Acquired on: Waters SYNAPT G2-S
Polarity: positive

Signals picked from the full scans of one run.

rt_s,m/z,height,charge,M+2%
672,589.305,7.6e2,-,-
673,843.680,2.5e3,-,-
673,829.663,2.0e3,1,-
673,346.868,1.3e3,-,-
673,302.820,1.2e3,-,-
673,434.851,1.2e3,-,-
673,902.757,1.1e3,-,-
673,415.195,9.2e2,-,-
673,261.907,8.9e2,-,-
673,539.339,8.4e2,-,-
673,495.439,7.2e2,-,-
674,418.879,1.1e3,-,-
674,939.765,9.5e2,-,-
674,360.848,8.6e2,-,-
674,965.822,8.2e2,-,-
674,929.782,7.5e2,-,-
675,869.696,2.4e3,-,-
675,234.884,1.1e3,-,-
675,951.775,9.4e2,-,-
675,860.767,9.2e2,-,-
675,866.739,8.8e2,-,-
675,940.820,8.4e2,-,-
675,837.768,7.9e2,-,-
676,913.780,1.4e3,-,-
676,694.634,1.3e3,-,-
676,744.690,1.1e3,-,-
676,873.776,1.1e3,-,-
676,730.976,1.0e3,-,-
676,478.822,9.9e2,-,-
676,789.681,6.9e2,-,-
676,943.795,6.8e2,-,-
677,833.685,2.3e3,1,-
677,874.727,1.8e3,-,-
677,158.964,1.3e3,-,-
677,261.131,1.3e3,-,-
677,344.874,1.2e3,-,-
677,416.340,1.1e3,-,-
677,376.328,7.5e2,-,-
677,901.801,7.4e2,-,-
677,672.368,6.8e2,-,-
677,904.828,6.7e2,-,-
678,886.730,2.3e3,-,-
678,361.312,1.6e3,-,-
678,362.841,1.2e3,-,-
678,803.696,1.0e3,-,-
678,939.801,9.9e2,-,-
678,480.305,9.9e2,-,-
678,365.105,9.6e2,-,-
678,735.673,7.3e2,-,-
678,955.818,7.1e2,-,-
678,745.630,6.8e2,-,-
679,483.817,1.0e3,-,-
679,839.749,9.9e2,-,-
680,309.151,3.3e3,-,-
680,379.159,2.9e3,-,-
680,447.146,2.3e3,-,-
680,632.390,2.2e3,-,-
680,445.119,1.3e3,-,-
680,539.493,1.2e3,-,-
682,542.347,3.3e3,3,-
682,551.352,3.2e3,3,-
682,536.675,3.0e3,3,-
682,527.321,2.7e3,-,-
682,375.328,2.6e3,-,-
682,793.519,2.5e3,-,-
682,557.024,2.3e3,3,-
682,815.533,1.9e3,-,-
682,463.842,1.3e3,-,-
683,522.001,3.7e3,3,-
683,528.008,3.5e3,-,-
683,758.005,3.5e3,2,-
683,507.326,3.1e3,3,-
683,534.651,3.0e3,3,-
683,535.312,3.0e3,-,-
683,549.324,2.7e3,-,-
683,780.018,2.7e3,2,-
683,549.987,2.3e3,3,-
683,768.468,2.2e3,-,-
683,547.328,1.8e3,-,-
683,221.138,1.7e3,-,-
683,635.386,1.6e3,-,-
683,265.164,1.6e3,-,-
683,538.295,1.4e3,-,-
683,243.151,1.4e3,-,-
683,723.440,1.3e3,-,-
685,505.300,3.4e3,3,-
685,483.296,3.4e3,3,-
685,492.651,3.3e3,3,-
685,519.976,3.3e3,-,-
685,497.971,3.1e3,3,-
685,724.442,3.0e3,-,-
685,483.648,2.9e3,-,-
685,520.636,2.9e3,3,-
685,503.299,2.9e3,-,-
685,505.961,2.7e3,3,-
685,490.626,2.3e3,-,-
685,560.338,2.1e3,-,-
685,746.456,2.0e3,-,-
685,582.349,1.9e3,-,-
685,133.086,1.8e3,-,-
685,177.112,1.7e3,-,-
685,311.255,1.4e3,-,-
685,560.308,1.3e3,-,-
686,680.417,2.8e3,-,-
686,468.621,2.7e3,-,-
686,491.286,2.6e3,-,-
686,702.431,2.3e3,2,-
686,516.313,1.9e3,-,-
686,538.325,1.9e3,-,-
686,494.300,1.6e3,-,-
686,516.281,1.6e3,-,-
686,830.669,1.4e3,-,-
686,679.411,1.1e3,-,-
687,647.941,3.2e3,2,-
687,606.424,3.0e3,-,-
687,625.929,2.2e3,-,-
687,844.685,1.4e3,-,-
688,595.401,3.1e3,-,-
688,431.249,1.7e3,-,-
688,856.681,1.3e3,-,-
689,540.354,3.2e3,-,-
689,218.906,1.2e3,-,-
689,423.347,1.1e3,-,-
690,459.239,3.3e3,-,-
690,518.341,2.8e3,-,-
690,413.235,2.8e3,-,-
690,496.328,2.0e3,2,-
690,454.170,1.4e3,-,-
690,927.795,1.4e3,-,-
690,362.840,1.2e3,-,-
690,339.197,1.1e3,-,-
690,311.294,1.1e3,-,-
691,299.294,2.0e3,-,-
691,911.742,2.0e3,-,-
691,323.225,1.3e3,-,-
691,730.974,1.2e3,-,-
692,900.756,1.8e3,-,-
692,480.304,1.1e3,-,-
692,949.774,1.1e3,-,-
692,360.848,9.6e2,-,-
693,913.783,1.5e3,-,-
693,193.129,1.2e3,-,-
693,969.820,1.0e3,-,-
693,640.440,9.9e2,-,-
693,439.913,9.4e2,-,-
694,896.718,1.4e3,-,-
694,870.700,1.3e3,-,-
694,384.203,8.6e2,-,-
695,463.354,1.6e3,-,-
695,477.186,1.4e3,-,-
695,817.663,1.4e3,-,-
695,525.090,1.1e3,-,-
695,337.237,1.1e3,-,-
695,463.121,9.5e2,-,-
695,875.716,9.2e2,-,-
695,198.940,8.0e2,-,-
696,309.203,2.7e3,-,-
696,443.255,2.3e3,-,-
696,861.713,1.6e3,-,-
696,325.181,1.5e3,-,-
696,294.919,1.1e3,-,-
696,939.763,1.1e3,-,-
696,505.222,1.0e3,-,-
696,631.563,1.0e3,-,-
696,190.872,9.4e2,-,-
696,184.885,9.2e2,-,-
698,436.160,3.3e3,-,-
698,895.714,2.3e3,-,-
698,171.149,1.4e3,-,-
698,953.808,1.3e3,-,-
698,122.974,1.3e3,-,-
698,951.790,1.2e3,-,-
698,915.787,1.1e3,-,-
698,442.356,1.1e3,-,-
698,943.796,1.1e3,-,-
698,590.521,1.0e3,-,-
699,927.798,1.6e3,-,-
699,215.125,1.4e3,-,-
699,397.171,1.4e3,-,-
699,204.889,1.3e3,-,-
699,261.131,1.2e3,-,-
699,365.105,1.0e3,-,-
699,736.669,1.0e3,-,-
699,547.471,9.2e2,-,-
699,878.812,7.7e2,-,-
700,217.104,3.0e3,-,-
700,913.755,1.6e3,-,-
700,236.908,1.6e3,-,-
700,366.864,1.6e3,-,-
700,870.703,1.5e3,-,-
700,429.198,1.4e3,-,-
700,902.760,1.4e3,-,-
700,363.195,1.4e3,-,-
700,803.694,1.3e3,-,-
700,195.036,1.2e3,-,-
700,735.670,1.2e3,-,-
700,407.852,1.1e3,-,-
700,902.811,1.1e3,-,-
700,418.879,1.1e3,-,-
700,436.355,1.0e3,-,-
